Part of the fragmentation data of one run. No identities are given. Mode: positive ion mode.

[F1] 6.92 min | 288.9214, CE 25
strong (>30%): 90.9770 220.9341
weak (<5%): 288.9212 271.1689

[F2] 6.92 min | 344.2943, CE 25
strong (>30%): 344.2940
weak (<5%): 89.0598 133.0854 90.9770 262.9516 327.1992 177.1121 322.0024 275.9231

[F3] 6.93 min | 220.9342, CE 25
strong (>30%): 90.9769
weak (<5%): 161.1324 203.1076 81.0704 203.1803 95.0858 203.1434 109.1013 133.1011 119.0854 165.0536 185.1332 161.0965

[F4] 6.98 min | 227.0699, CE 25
strong (>30%): 90.9769
medium (5-30%): 84.9601 143.9966 158.9637 125.9862 163.0275
weak (<5%): 102.9706 125.0962 167.0126 162.0065 191.1067 186.0434 189.1119 167.0696

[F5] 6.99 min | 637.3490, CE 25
strong (>30%): 637.3486
weak (<5%): 489.2593 90.9769 184.0727 288.9207 581.2361 300.9389 439.4064

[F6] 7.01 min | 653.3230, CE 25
strong (>30%): 653.3214 90.9770
medium (5-30%): 301.8336 615.3215 217.2695 107.8786

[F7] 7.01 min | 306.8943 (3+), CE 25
strong (>30%): 90.9770
medium (5-30%): 238.9071 251.0467 289.1790 158.9641 216.8986 260.8877
weak (<5%): 271.1685 275.2007 289.2133 109.1015 301.8307 116.7132 207.1371

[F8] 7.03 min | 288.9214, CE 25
strong (>30%): 90.9769 220.9340
weak (<5%): 288.9216 261.9608

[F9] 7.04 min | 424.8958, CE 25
strong (>30%): 220.9340 288.9213 90.9770
weak (<5%): 301.8426 239.1491 95.0858 356.8487 288.9580 85.0651 158.9646 81.0703 301.8094 261.9611 83.0854

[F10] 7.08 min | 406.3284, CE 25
strong (>30%): 406.3251 360.3225
medium (5-30%): 90.9770 216.0353 80.9480 220.9355
weak (<5%): 301.8506 183.7947 336.0449

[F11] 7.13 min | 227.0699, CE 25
strong (>30%): 90.9770
medium (5-30%): 84.9601 143.9967 158.9638 125.9862 163.0276
weak (<5%): 102.9704 125.0959 167.0123 189.1118 186.0436 191.1058 162.0075 184.0990

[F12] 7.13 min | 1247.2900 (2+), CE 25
strong (>30%): 86.0968 370.2075 104.1075 301.8397 823.5053 936.5958 214.1187 271.1411 841.9604 311.5322 205.0968 1038.0999 237.7583 880.5663

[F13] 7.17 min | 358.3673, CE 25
strong (>30%): 358.3677
weak (<5%): 168.9632 298.8771 90.9768 301.8468 290.0096 220.9340 298.9189 164.9196 161.0186 86.0970 95.0861 306.8934 299.1787

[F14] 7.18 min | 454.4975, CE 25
strong (>30%): 454.4973
medium (5-30%): 413.2659
weak (<5%): 90.9768 95.0857 301.8398 276.1550

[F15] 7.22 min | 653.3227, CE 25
strong (>30%): 653.3195 90.9768 301.8292 441.6804 119.0846 356.2843 113.1388 177.1138 193.9973

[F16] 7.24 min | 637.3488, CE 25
strong (>30%): 637.3483
medium (5-30%): 184.0730 489.2615 301.8261
weak (<5%): 185.0757 581.2463 90.9766 288.9191 586.4932

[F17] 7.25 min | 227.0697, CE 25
strong (>30%): 90.9769
medium (5-30%): 84.9600 143.9966 158.9637 125.9861 163.0274
weak (<5%): 102.9705 125.0960 167.0125 191.1068 186.0430 189.1120 162.0077 184.0995

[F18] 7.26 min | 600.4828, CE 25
strong (>30%): 600.4778 256.2629 300.2890 538.5180
medium (5-30%): 540.4275 283.2630 89.0600
weak (<5%): 133.0857 90.9768 183.1740 327.2521 301.8176 565.4794

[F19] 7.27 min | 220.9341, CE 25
strong (>30%): 90.9769
weak (<5%): 161.1325 203.1799 203.1434 203.1067 133.1009 95.0858 109.1011 121.1011 165.0548 93.0704 175.1487 123.0810

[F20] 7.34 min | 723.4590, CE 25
strong (>30%): 723.4582 419.2219
medium (5-30%): 431.3418 293.1254 376.1685 377.1761
weak (<5%): 184.0733 183.0909 208.0865 301.8076 301.8477 444.9181 86.0973 185.0755

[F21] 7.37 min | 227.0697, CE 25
strong (>30%): 90.9769
medium (5-30%): 84.9601 143.9966 158.9637 125.9861 163.0275
weak (<5%): 102.9705 125.0959 167.0128 186.0435 162.0072 189.1115 191.1055 97.1012

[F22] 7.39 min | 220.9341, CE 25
strong (>30%): 90.9769
weak (<5%): 203.1795 161.1321 203.1434 95.0857 203.1074 81.0703 165.0547 175.1488 123.1173 161.0955 121.1012

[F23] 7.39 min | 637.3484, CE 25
strong (>30%): 637.3493 184.0730
medium (5-30%): 185.0764 301.8299 489.2631
weak (<5%): 86.0967 273.9450 90.9777

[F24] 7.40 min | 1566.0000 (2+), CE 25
strong (>30%): 1565.9807 676.4410
medium (5-30%): 846.5429 213.7815 605.4037 747.4805 775.5050 301.8468 421.2803 104.1071 534.3613 847.5345 748.4833 301.8105

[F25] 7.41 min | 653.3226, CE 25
strong (>30%): 119.0852 653.3134 146.9813 301.8478
medium (5-30%): 575.5446 408.0344 529.4214 106.0546 150.0393 270.2124

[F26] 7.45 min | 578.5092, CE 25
strong (>30%): 578.5131
weak (<5%): 301.8479 109.1013 95.0856 104.1072 81.0701 83.0859 184.0732 97.1010 89.0596

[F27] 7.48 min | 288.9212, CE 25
strong (>30%): 90.9769 220.9340
weak (<5%): 288.9223

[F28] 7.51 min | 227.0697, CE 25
strong (>30%): 90.9769
medium (5-30%): 84.9601 143.9967 158.9638 125.9861 163.0273
weak (<5%): 102.9707 167.0121 125.0959 186.0426 162.0072 191.1068 189.1122 184.0991

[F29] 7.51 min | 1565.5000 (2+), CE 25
strong (>30%): 1565.4817 676.4359
medium (5-30%): 605.3998 846.5425 747.4758 421.2786 534.3646 959.6238 492.3154 308.1956 775.5038 847.5463 379.2339 748.4757

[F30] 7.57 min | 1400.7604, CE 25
strong (>30%): 1087.6841 1400.7612
medium (5-30%): 336.0660 1382.7549 1179.6672 884.6076 906.5794
weak (<5%): 744.5347 327.0525 704.5425 285.0420 1088.6912 1109.6476 301.8219

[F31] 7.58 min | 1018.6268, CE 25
strong (>30%): 1018.6260
medium (5-30%): 856.5740

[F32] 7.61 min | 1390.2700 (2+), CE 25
strong (>30%): 1087.6840 1088.6880
medium (5-30%): 1400.7529 1401.7523 1378.7783 204.0864 1089.6964 1379.7871 327.0526 336.0659 884.5850 1402.7244 301.8546 2249.3962

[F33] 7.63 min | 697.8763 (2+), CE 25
strong (>30%): 543.3233 264.2680 552.3287 543.8244 638.4506 514.4579
medium (5-30%): 441.7834 552.8302 520.5082 302.0541 204.0865 186.0757 566.1392 363.0590

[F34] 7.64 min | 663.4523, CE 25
strong (>30%): 184.0729 495.2648 551.3273 607.3896
medium (5-30%): 439.2025 185.0764
weak (<5%): 86.0967 383.1404

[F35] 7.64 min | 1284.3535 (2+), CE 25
strong (>30%): 310.2111 211.1433 446.2774 381.2488 763.5094 537.3320 933.6014 183.1493 260.1960 650.4219 1139.7491 636.4115 438.2709 559.3611

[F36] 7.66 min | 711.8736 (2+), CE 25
strong (>30%): 184.0729 711.8749
medium (5-30%): 336.0655 1087.6827 1088.6898
weak (<5%): 570.4570 702.8671 301.8481 529.4205 653.4123 86.0965 226.0678 588.4931 146.9816

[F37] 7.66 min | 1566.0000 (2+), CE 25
strong (>30%): 1565.9784 301.8313
medium (5-30%): 676.4407 605.4029 421.2821 846.5441 847.5344 747.4700 308.1982 959.6249 104.1069 748.4805 534.3672 960.6205

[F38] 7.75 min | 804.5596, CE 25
strong (>30%): 184.0729
medium (5-30%): 339.2887 340.2921
weak (<5%): 86.0968 621.4912 386.2750 124.9999 385.2721 745.4750 311.2363 786.5145 104.1073 312.2401

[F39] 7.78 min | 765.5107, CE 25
strong (>30%): 638.4504 697.5236 514.4586
medium (5-30%): 184.0729 86.0968 146.9814 292.0399 274.0290
weak (<5%): 484.4464 104.1072 492.4761 185.0755 676.4216 273.9673

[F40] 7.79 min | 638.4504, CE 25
strong (>30%): 514.4581 638.4501
medium (5-30%): 146.9814
weak (<5%): 474.4660 492.4767

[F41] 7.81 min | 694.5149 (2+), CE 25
strong (>30%): 694.5157 837.4813
medium (5-30%): 492.4769 664.9791 474.4665 665.4805 448.7812 86.0968 838.4859 184.0730 493.4807 475.4694 654.4156
weak (<5%): 280.2637

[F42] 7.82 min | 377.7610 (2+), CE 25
strong (>30%): 357.2482 348.2431 357.7497
medium (5-30%): 377.7618 348.7451 301.8305 368.7559 387.2773 348.2907
weak (<5%): 236.2380 109.1013 387.7812 240.0313 184.0732

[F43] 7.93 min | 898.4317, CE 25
strong (>30%): 700.4873 830.4437 762.4572 146.9816 641.4134 517.4221
medium (5-30%): 495.4390 86.0968 716.4554 450.2964 534.2498 715.5388
weak (<5%): 104.1068 701.4869

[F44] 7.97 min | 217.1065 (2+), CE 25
strong (>30%): 217.1063 155.0700 173.0806
medium (5-30%): 111.0442 199.0959 129.0546
weak (<5%): 89.0601 133.1009 80.9483 147.1167 143.0704 119.0853 161.1319 83.0856

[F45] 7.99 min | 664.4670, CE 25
strong (>30%): 540.4738 664.4659
medium (5-30%): 146.9815
weak (<5%): 496.2686 500.4818 552.3307 608.3939 518.4919 495.2656 184.0732

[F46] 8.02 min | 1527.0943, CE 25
strong (>30%): 723.5393 664.4662 540.4741 826.5334 643.4680 767.4602
medium (5-30%): 86.0968 146.9814 184.0729 198.0887 665.4677
weak (<5%): 724.5415 104.1072 541.4789

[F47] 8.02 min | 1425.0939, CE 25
strong (>30%): 723.5394 724.5426 664.4661 540.4741 665.4698 541.4774
medium (5-30%): 86.0968 146.9815 198.0885 1425.0917
weak (<5%): 184.0731 87.0999 518.4941 725.5402

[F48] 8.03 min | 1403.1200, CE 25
strong (>30%): 184.0728
medium (5-30%): 185.0764
weak (<5%): 702.5670 701.5689 86.0968 104.1071 665.4700 724.5432 541.4779 1403.1018 198.0885 146.9815 540.4743 124.9998

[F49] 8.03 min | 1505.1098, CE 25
strong (>30%): 184.0728
medium (5-30%): 804.5520 86.0968
weak (<5%): 701.5669 146.9814 104.1071 664.4670 540.4732 198.0886 723.5389 700.4885 827.5371 643.4677 124.9997

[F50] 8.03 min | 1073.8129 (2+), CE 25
strong (>30%): 723.5390 664.4661 540.4741 724.5420
medium (5-30%): 665.4698 541.4772 86.0967 146.9816
weak (<5%): 184.0726 104.1073 1425.1039 722.5145 198.0886 1424.1135

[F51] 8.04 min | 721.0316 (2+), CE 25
strong (>30%): 721.0326 184.0729 863.4971 500.4817 518.4923 864.4996 691.4966
medium (5-30%): 86.0968 501.4844 519.4962 461.7881 690.9946 462.2906 680.4304

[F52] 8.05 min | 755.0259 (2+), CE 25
strong (>30%): 184.0729
weak (<5%): 185.0765 86.0969 785.5096 664.4666

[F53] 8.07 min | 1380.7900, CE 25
strong (>30%): 1089.6993 184.0729
medium (5-30%): 185.0765
weak (<5%): 886.6207 86.0970 104.1072 1336.7990 679.5077 213.7953 301.8262

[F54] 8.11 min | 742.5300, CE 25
strong (>30%): 184.0729 162.9553 683.3999
medium (5-30%): 86.0968 521.4565
weak (<5%): 559.4044 301.8177 559.4879 124.9999 684.4004

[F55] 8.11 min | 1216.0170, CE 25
strong (>30%): 184.0729
medium (5-30%): 704.5214 86.0968
weak (<5%): 146.9814 726.5103 543.4401 104.1070 301.8217 727.5072 667.4268 540.4759 668.4319 544.4411

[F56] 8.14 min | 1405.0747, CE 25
strong (>30%): 184.0729
medium (5-30%): 704.5215
weak (<5%): 701.5682 86.0968 146.9816 1405.0648 726.5032 727.5082 104.1072 700.4865 198.0880 887.5884 125.0001 667.4319

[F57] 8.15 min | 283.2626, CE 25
strong (>30%): 283.2616
weak (<5%): 95.0857 265.1782 248.2444 265.2147 109.1013 266.2544 247.1698 89.0601 97.1014 83.0861 81.0704 135.1162 123.1163

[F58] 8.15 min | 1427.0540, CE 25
strong (>30%): 723.5396 664.4666 540.4742 726.5029
medium (5-30%): 543.4378 146.9815 667.4293 86.0968 1427.0574 521.4567 198.0887 184.0726
weak (<5%): 104.1072 718.5383

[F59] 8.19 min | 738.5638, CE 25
strong (>30%): 184.0729
medium (5-30%): 738.5586
weak (<5%): 86.0968 124.9999 104.1071

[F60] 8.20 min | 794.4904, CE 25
strong (>30%): 184.0730 726.5032 543.4374 667.4296 146.9815
medium (5-30%): 521.4559 86.0968 185.0766
weak (<5%): 186.0774 735.4259 104.1070 577.5192 495.4396 162.9551

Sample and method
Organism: Homo sapiens
Acquired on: ABI Sciex 6600 TripleTOF
Study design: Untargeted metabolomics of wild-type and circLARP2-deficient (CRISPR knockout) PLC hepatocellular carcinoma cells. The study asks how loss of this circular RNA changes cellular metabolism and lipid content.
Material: Cultured cells
Genotype: circLARP2 knockout
Strain: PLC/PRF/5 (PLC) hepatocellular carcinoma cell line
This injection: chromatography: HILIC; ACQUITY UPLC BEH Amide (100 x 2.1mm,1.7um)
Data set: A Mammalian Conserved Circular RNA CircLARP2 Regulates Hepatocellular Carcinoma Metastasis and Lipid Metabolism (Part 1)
